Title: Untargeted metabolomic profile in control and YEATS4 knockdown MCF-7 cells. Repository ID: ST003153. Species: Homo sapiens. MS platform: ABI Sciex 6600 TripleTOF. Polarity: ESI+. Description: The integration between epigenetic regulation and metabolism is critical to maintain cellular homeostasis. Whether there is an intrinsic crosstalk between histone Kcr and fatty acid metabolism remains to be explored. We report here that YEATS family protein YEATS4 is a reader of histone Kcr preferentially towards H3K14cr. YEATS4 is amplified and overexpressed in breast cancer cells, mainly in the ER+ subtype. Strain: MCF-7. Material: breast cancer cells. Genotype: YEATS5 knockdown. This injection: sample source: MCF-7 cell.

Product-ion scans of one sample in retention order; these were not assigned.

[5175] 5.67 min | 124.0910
42.034=100

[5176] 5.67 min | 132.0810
41.039=5; 42.035=2; 43.029=27; 44.050=100; 58.065=4; 62.933=3; 68.052=41; 72.058=2; 86.062=30; 90.057=8

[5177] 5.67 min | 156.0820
56.050=12; 68.051=6; 69.048=6; 81.045=9; 82.054=21; 83.062=51; 93.047=37; 95.060=10; 96.058=60; 110.076=100

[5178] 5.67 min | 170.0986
56.050=10; 68.050=10; 81.044=10; 83.063=55; 93.049=4; 96.070=27; 97.078=16; 109.079=18; 124.090=100; 125.075=4

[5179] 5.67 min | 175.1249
60.058=9; 70.067=100; 71.052=2; 81.048=2; 83.063=3; 96.074=2; 112.076=2; 116.074=6; 124.092=16; 130.101=4

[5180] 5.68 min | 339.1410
62.986=5; 70.065=16; 120.006=8; 141.986=5; 185.062=5; 252.100=11; 256.975=8; 282.117=24; 309.128=31; 339.146=100

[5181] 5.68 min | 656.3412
120.012=1; 128.956=1; 164.035=1; 297.018=1; 339.143=1; 447.251=1; 509.274=1; 639.304=1; 654.315=1; 656.337=100

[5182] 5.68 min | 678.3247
128.962=2; 448.247=1; 534.280=1; 634.370=1; 636.298=1; 648.315=2; 656.341=27; 660.329=1; 676.234=1; 678.319=100

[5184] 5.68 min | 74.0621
41.918=43; 42.036=43; 42.954=43; 45.035=50; 45.654=50; 46.936=43; 51.026=43; 52.006=43; 55.829=50; 56.053=100

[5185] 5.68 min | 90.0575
44.050=100; 44.997=2

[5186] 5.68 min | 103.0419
41.042=50; 42.045=50; 43.041=50; 44.014=100; 47.025=43; 57.046=50; 58.066=100; 59.075=100; 60.057=50; 86.061=50

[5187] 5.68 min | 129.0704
56.051=28; 61.975=5; 66.036=9; 83.063=100; 84.967=6

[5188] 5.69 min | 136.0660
54.033=6; 56.050=12; 67.029=9; 83.063=95; 84.964=9; 92.026=12; 94.044=9; 109.015=12; 119.038=100; 136.065=22

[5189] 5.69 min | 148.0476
44.981=6; 46.996=24; 62.984=12; 74.007=100; 88.022=12; 102.004=13; 120.013=4

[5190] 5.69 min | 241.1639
58.065=18; 71.957=4; 74.006=9; 84.083=11; 98.100=9; 98.978=40; 114.053=4; 128.107=7; 196.103=7; 241.165=100

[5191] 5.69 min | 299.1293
81.046=49; 98.979=37; 120.006=49; 122.076=49; 123.081=61; 149.089=37; 151.100=68; 154.051=49; 163.106=49; 183.080=100

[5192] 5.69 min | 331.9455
46.064=3; 116.080=3; 128.957=100; 164.032=4; 181.988=6; 199.995=3; 203.157=5

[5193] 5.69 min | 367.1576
81.046=5; 122.076=58; 128.959=25; 176.150=4; 182.069=9; 210.064=34; 228.080=100; 246.087=24; 260.757=4

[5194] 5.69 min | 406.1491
120.010=6; 128.957=20; 147.076=6; 203.109=6; 204.096=6; 228.080=9; 255.928=6; 262.037=6; 388.134=18; 406.150=100

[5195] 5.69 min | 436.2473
113.075=9; 120.087=17; 128.959=17; 272.149=13; 287.165=74; 329.969=22; 362.707=22; 401.203=17; 406.155=13; 436.251=100

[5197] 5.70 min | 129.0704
56.052=28; 61.977=4; 66.036=9; 83.064=100; 84.968=4

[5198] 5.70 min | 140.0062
42.035=9; 54.036=6; 54.986=39; 56.049=12; 71.952=24; 81.046=19; 82.052=6; 83.063=100; 84.963=6; 98.976=53

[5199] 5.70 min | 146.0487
45.034=39; 55.056=26; 62.933=26; 69.035=26; 72.084=65; 86.064=100; 100.082=26; 115.027=83; 128.040=26; 146.047=26

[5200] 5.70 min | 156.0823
42.035=4; 56.051=3; 69.046=8; 81.048=4; 82.054=8; 83.062=20; 93.046=14; 95.062=4; 96.058=100; 110.073=38

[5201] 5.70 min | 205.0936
52.082=7; 56.049=7; 62.984=7; 69.041=7; 81.050=14; 83.063=14; 85.026=14; 93.047=21; 96.058=100; 110.076=38

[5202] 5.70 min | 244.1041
70.067=10; 72.082=100; 83.062=4; 84.046=4; 101.011=3

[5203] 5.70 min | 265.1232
81.048=8; 122.076=100; 144.053=18

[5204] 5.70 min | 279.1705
57.070=8; 81.048=12; 122.076=100; 144.055=23; 149.027=48; 201.054=4

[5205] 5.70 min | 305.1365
110.076=16; 120.004=39; 149.027=40; 150.060=16; 164.039=100; 226.106=16; 232.111=27; 243.144=21; 270.103=16; 305.133=21

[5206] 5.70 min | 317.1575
60.045=14; 70.067=85; 117.073=14; 119.088=10; 120.004=14; 127.092=10; 128.956=100; 147.086=14; 173.097=33; 184.083=14

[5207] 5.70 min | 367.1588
70.067=3; 122.074=51; 124.092=2; 128.959=4; 140.086=2; 176.162=2; 182.073=8; 210.066=14; 228.076=100; 246.089=25

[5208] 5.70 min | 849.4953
77.008=3; 77.932=3; 78.951=3; 122.078=6; 182.071=9; 228.082=15; 246.087=6; 632.411=6; 828.704=6; 849.494=100

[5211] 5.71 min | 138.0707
43.034=25; 54.975=25; 58.066=25; 65.037=25; 66.054=25; 69.043=25; 72.083=25; 78.038=25; 94.069=25; 96.056=100

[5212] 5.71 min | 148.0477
44.980=3; 46.996=22; 62.984=6; 74.007=100; 88.025=21; 102.004=12; 120.015=4

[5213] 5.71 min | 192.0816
43.022=25; 46.997=25; 56.050=25; 58.066=50; 62.983=50; 73.035=50; 74.008=100; 102.094=75; 147.059=50; 149.122=50

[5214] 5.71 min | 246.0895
62.982=53; 70.065=70; 72.079=3; 73.084=3; 78.021=3; 120.006=100; 151.052=7; 164.032=70; 182.067=10; 228.084=7

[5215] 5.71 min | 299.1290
81.049=33; 122.071=100; 123.083=78; 148.092=33; 150.094=25; 151.102=77; 154.046=25; 163.102=54; 181.050=33; 183.076=33

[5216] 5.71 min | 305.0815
62.986=10; 110.071=10; 112.092=10; 120.006=33; 124.075=10; 150.062=14; 156.081=14; 164.033=100; 243.107=14; 270.096=14

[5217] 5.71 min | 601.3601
70.068=14; 128.959=14; 164.026=14; 213.128=35; 310.189=35; 407.249=100; 486.326=14; 504.307=14; 519.915=14; 601.361=84

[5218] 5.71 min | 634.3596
634.360=100

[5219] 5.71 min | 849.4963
634.363=100; 849.493=23

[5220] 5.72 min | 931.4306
83.110=1; 146.014=1; 216.043=1; 252.716=1; 298.769=1; 336.168=2; 410.415=2; 849.514=8; 887.369=3; 931.429=100

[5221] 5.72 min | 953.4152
73.004=4; 103.947=4; 117.834=4; 132.082=4; 245.166=4; 257.247=4; 288.355=4; 507.059=9; 931.446=58; 953.419=100

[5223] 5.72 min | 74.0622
40.944=43; 41.913=43; 42.036=100; 44.052=50; 46.065=50; 54.035=50; 56.058=50; 57.039=50; 68.738=50; 74.063=100

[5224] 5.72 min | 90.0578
42.034=3; 43.017=4; 44.050=100; 44.999=6

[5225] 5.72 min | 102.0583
41.040=48; 42.036=17; 43.055=23; 44.053=4; 46.027=4; 53.997=4; 56.051=100; 57.035=9; 58.066=82; 59.077=13

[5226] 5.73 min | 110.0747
40.951=21; 43.030=25; 46.993=21; 56.051=100; 66.037=50; 69.049=25; 81.043=25; 82.064=25; 83.067=50; 93.046=75

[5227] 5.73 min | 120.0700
46.030=5; 56.051=100; 57.035=23; 58.067=9; 59.074=5; 74.062=20; 102.093=11

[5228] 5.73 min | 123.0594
41.026=21; 42.035=100; 53.039=6; 56.050=20; 58.066=4; 74.063=6; 78.035=10; 80.051=33; 82.057=4; 123.059=5

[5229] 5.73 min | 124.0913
42.034=100; 56.052=3; 68.051=3; 81.045=3; 83.060=3; 96.071=4

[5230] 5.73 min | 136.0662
65.016=4; 67.028=4; 77.046=2; 81.043=2; 91.060=4; 92.024=8; 94.045=6; 109.052=8; 119.038=100; 136.065=21

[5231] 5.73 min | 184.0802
45.035=7; 56.052=7; 60.080=9; 71.074=26; 82.998=11; 86.099=94; 98.986=48; 104.111=9; 125.003=100; 166.070=9

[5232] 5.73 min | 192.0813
43.022=33; 45.035=33; 55.008=33; 60.066=33; 86.095=67; 98.989=67; 111.007=67; 125.002=100; 146.110=67; 147.056=67

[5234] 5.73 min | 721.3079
68.953=2; 70.067=7; 116.068=2; 155.084=9; 199.111=5; 256.146=5; 557.194=5; 574.218=5; 631.284=5; 721.298=100

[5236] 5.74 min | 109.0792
40.000=86; 41.040=86; 41.935=86; 44.011=86; 45.057=86; 46.036=86; 54.037=86; 55.028=86; 64.914=100; 67.046=100

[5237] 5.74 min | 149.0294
46.996=28; 48.002=28; 62.992=14; 65.039=100; 74.009=98; 75.012=66; 85.085=14; 93.045=14; 103.005=28; 121.044=21

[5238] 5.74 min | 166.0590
46.030=6; 56.051=93; 57.036=4; 74.025=100; 75.028=13; 84.047=9; 102.058=15; 103.057=8; 120.087=7; 149.031=4

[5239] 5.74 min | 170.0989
56.052=7; 68.051=6; 81.048=10; 83.063=42; 95.063=4; 96.071=23; 97.078=11; 109.079=12; 124.090=100; 125.074=3

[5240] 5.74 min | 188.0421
56.051=7; 68.050=13; 72.084=7; 83.063=28; 84.046=9; 96.073=9; 97.080=9; 109.080=9; 114.095=7; 124.092=100

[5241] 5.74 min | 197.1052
41.041=2; 42.033=2; 68.052=6; 83.063=11; 93.047=7; 95.063=100; 110.075=72; 152.088=2

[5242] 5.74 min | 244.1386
70.067=100; 72.084=2; 84.047=9; 95.062=2; 101.012=2; 110.073=2; 130.051=16; 147.081=11

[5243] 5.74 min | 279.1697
57.072=15; 70.067=3; 84.047=3; 104.056=6; 121.029=3; 122.078=2; 130.056=2; 149.029=100; 201.052=14

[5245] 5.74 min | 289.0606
70.067=43; 112.026=29; 114.059=29; 115.060=29; 116.077=29; 128.956=43; 140.022=72; 158.029=43; 186.031=100; 243.050=43

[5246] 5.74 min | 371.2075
70.065=52; 74.062=8; 116.074=39; 129.066=10; 155.089=100; 159.080=13; 199.116=36; 217.121=13; 256.142=38; 353.197=10

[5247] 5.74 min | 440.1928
70.067=6; 155.084=6; 199.120=6; 252.116=6; 256.142=6; 321.125=6; 339.143=6; 365.155=6; 396.166=58; 440.191=100

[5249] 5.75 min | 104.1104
42.031=3; 43.018=7; 44.052=60; 45.035=35; 56.049=3; 58.067=76; 59.075=13; 60.083=100; 83.881=7; 104.109=10

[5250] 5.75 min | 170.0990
56.050=10; 68.051=9; 81.046=8; 83.063=56; 95.063=5; 96.070=28; 97.080=11; 107.062=3; 109.079=14; 124.090=100

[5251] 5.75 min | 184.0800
45.033=9; 60.082=20; 71.074=48; 83.060=13; 86.099=85; 96.070=10; 98.986=47; 109.080=9; 124.092=48; 125.003=100

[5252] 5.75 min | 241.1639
58.065=13; 84.082=13; 86.098=25; 98.978=65; 104.112=22; 125.003=8; 128.110=8; 166.068=19; 196.103=15; 241.163=100

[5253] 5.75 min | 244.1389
70.067=100; 84.047=7; 101.075=2; 116.074=2; 130.055=18; 147.081=10; 241.165=3

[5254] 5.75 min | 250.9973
59.050=13; 70.068=44; 72.084=13; 80.941=13; 128.956=77; 144.051=27; 147.080=20; 196.974=56; 216.122=20; 223.985=100

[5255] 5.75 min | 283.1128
50.943=50; 53.968=25; 81.054=25; 88.964=25; 123.083=50; 138.007=50; 141.986=50; 155.047=100; 212.067=50; 266.093=50

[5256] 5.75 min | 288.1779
44.050=31; 60.057=42; 70.067=54; 86.060=53; 112.090=31; 114.057=38; 116.079=38; 128.954=100; 158.093=62; 175.126=63

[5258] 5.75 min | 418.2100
70.064=22; 127.091=22; 155.085=49; 161.093=16; 173.097=100; 185.043=11; 203.065=22; 213.098=11; 228.112=11; 230.126=44

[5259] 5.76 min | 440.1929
173.101=4; 252.105=4; 321.127=3; 339.141=4; 366.155=3; 378.149=4; 383.158=5; 396.166=27; 403.800=3; 440.190=100

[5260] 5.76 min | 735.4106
179.999=2; 188.825=2; 206.218=2; 214.073=5; 235.798=2; 396.174=7; 440.205=11; 541.398=5; 691.371=5; 735.412=100

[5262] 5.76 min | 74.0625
42.039=50; 43.006=43; 44.050=100; 45.036=50; 45.973=43; 46.912=43; 47.831=50; 52.029=43; 53.946=43; 56.050=100

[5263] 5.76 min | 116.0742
43.057=3; 68.052=2; 70.067=100

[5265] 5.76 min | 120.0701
46.030=3; 56.051=100; 57.034=19; 58.067=6; 59.075=5; 74.062=26; 102.094=8

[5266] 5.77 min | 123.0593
41.027=20; 42.034=100; 53.038=11; 56.050=65; 57.034=15; 74.064=11; 78.036=20; 80.051=73; 102.094=15; 123.061=11

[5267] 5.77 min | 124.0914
42.035=100; 56.049=3; 80.052=3; 83.063=6

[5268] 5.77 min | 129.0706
56.051=21; 66.036=7; 83.063=100

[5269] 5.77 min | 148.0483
44.980=5; 46.995=22; 74.007=100; 83.064=3; 88.022=6; 102.005=8; 120.016=3

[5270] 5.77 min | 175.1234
60.055=4; 70.067=100; 74.007=5; 84.082=2; 116.074=4; 130.100=4

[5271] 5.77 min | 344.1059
70.068=35; 98.986=9; 116.080=4; 197.047=9; 225.076=9; 269.067=19; 298.104=5; 326.098=42; 327.083=7; 344.107=100

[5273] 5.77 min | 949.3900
203.061=1; 365.112=1; 946.459=1; 949.388=100

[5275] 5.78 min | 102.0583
41.041=25; 42.034=55; 43.058=31; 46.029=12; 53.017=6; 56.052=100; 58.067=75; 59.075=12; 60.958=6; 72.050=6

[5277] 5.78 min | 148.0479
44.982=5; 46.996=22; 74.008=100; 84.047=4; 85.048=6; 88.024=8; 102.005=8; 120.013=3

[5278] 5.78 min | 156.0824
56.050=9; 70.067=8; 74.007=9; 81.045=7; 82.054=16; 83.062=48; 93.047=36; 95.063=8; 96.056=11; 110.073=100

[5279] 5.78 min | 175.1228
60.055=5; 70.067=100; 112.077=3; 116.074=3

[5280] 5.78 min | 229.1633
58.067=8; 59.073=2; 60.082=9; 70.065=100; 96.081=3; 114.059=5; 124.078=9; 142.088=63; 170.087=3; 229.162=61

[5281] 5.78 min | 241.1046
58.066=41; 70.067=13; 84.084=30; 86.099=32; 98.977=100; 104.109=75; 166.065=71; 184.077=18; 196.105=31; 229.162=25

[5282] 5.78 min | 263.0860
71.071=16; 84.083=8; 86.100=40; 98.980=24; 104.109=8; 166.070=16; 204.010=100; 224.074=16; 241.165=40; 263.084=32

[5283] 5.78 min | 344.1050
70.065=12; 98.987=22; 110.073=9; 197.043=15; 225.076=15; 241.075=9; 269.070=24; 298.096=12; 326.092=46; 344.107=100

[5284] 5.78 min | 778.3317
122.087=1; 165.992=1; 175.889=1; 197.043=1; 225.076=1; 326.090=1; 344.109=2; 760.338=1; 775.914=1; 778.331=100

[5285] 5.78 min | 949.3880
778.339=5; 949.383=100

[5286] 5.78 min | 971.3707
482.151=1; 949.392=24; 971.364=100

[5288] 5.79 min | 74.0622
42.034=50; 44.859=100; 45.037=50; 46.066=50; 47.800=50; 56.052=50; 57.034=50; 58.033=50; 65.193=50; 74.061=50

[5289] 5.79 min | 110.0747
40.001=29; 40.928=29; 42.031=29; 56.050=100; 66.035=33; 67.041=33; 81.044=33; 82.054=67; 83.067=33; 93.043=33

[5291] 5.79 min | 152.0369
56.051=29; 69.035=6; 70.033=6; 77.043=12; 84.048=100; 85.030=17; 106.069=12; 107.074=29; 115.918=12; 134.066=12

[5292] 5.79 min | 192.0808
42.028=33; 58.996=67; 60.084=33; 62.982=67; 70.068=33; 77.018=33; 84.044=67; 100.025=67; 102.097=100; 147.059=67

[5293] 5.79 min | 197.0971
67.029=4; 68.051=7; 70.960=7; 93.047=11; 95.063=100; 110.076=45; 114.950=7; 128.140=7; 142.959=7; 152.073=7

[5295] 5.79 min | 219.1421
56.049=3; 84.082=100; 98.979=4; 129.104=5; 130.092=9

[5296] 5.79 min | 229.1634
58.066=10; 59.075=3; 60.083=14; 70.067=100; 96.085=3; 114.060=9; 124.078=7; 142.091=76; 170.086=4; 229.164=54

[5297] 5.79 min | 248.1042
61.013=25; 70.068=20; 75.028=10; 85.032=15; 87.029=80; 89.042=10; 133.033=100; 142.091=25; 229.158=46; 230.093=20

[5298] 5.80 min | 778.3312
130.997=7; 191.049=7; 442.154=10; 527.138=10; 528.165=10; 610.210=26; 632.182=10; 718.215=13; 748.212=7; 778.321=100

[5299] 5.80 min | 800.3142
41.042=6; 58.070=6; 205.194=6; 359.104=17; 442.145=11; 527.164=17; 548.666=11; 718.245=11; 778.321=37; 800.324=100

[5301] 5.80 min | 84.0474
41.041=33; 42.036=25; 43.056=5; 44.016=7; 52.983=2; 54.004=2; 55.022=7; 56.051=100; 66.037=5; 84.047=33

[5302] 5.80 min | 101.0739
41.041=7; 42.033=3; 56.050=100; 67.989=3; 84.047=12

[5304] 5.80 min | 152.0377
56.051=20; 84.047=100

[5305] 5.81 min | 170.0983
56.050=10; 68.051=9; 81.046=11; 83.063=64; 96.070=25; 97.078=16; 107.061=3; 109.080=15; 124.090=100; 125.074=3

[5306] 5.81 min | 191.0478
44.052=15; 56.050=15; 62.983=35; 68.051=19; 81.048=19; 83.063=23; 84.047=61; 96.067=19; 97.081=15; 124.090=100

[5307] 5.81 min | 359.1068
173.035=3; 191.048=100

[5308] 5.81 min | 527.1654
191.048=68; 359.106=100; 381.092=10; 527.160=17

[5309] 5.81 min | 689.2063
191.046=11; 353.094=4; 359.106=24; 375.075=7; 381.087=5; 521.147=75; 525.110=10; 527.170=15; 543.129=66; 689.211=100

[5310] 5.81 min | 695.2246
191.046=4; 359.106=13; 381.081=2; 527.164=100; 549.146=6; 695.224=13

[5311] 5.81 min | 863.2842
359.106=6; 527.164=100; 549.153=5; 695.227=39; 717.217=27; 863.279=96

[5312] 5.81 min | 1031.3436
359.109=1; 381.068=1; 527.157=10; 549.146=1; 695.235=15; 717.209=3; 863.275=14; 864.296=1; 885.261=17; 1031.355=100
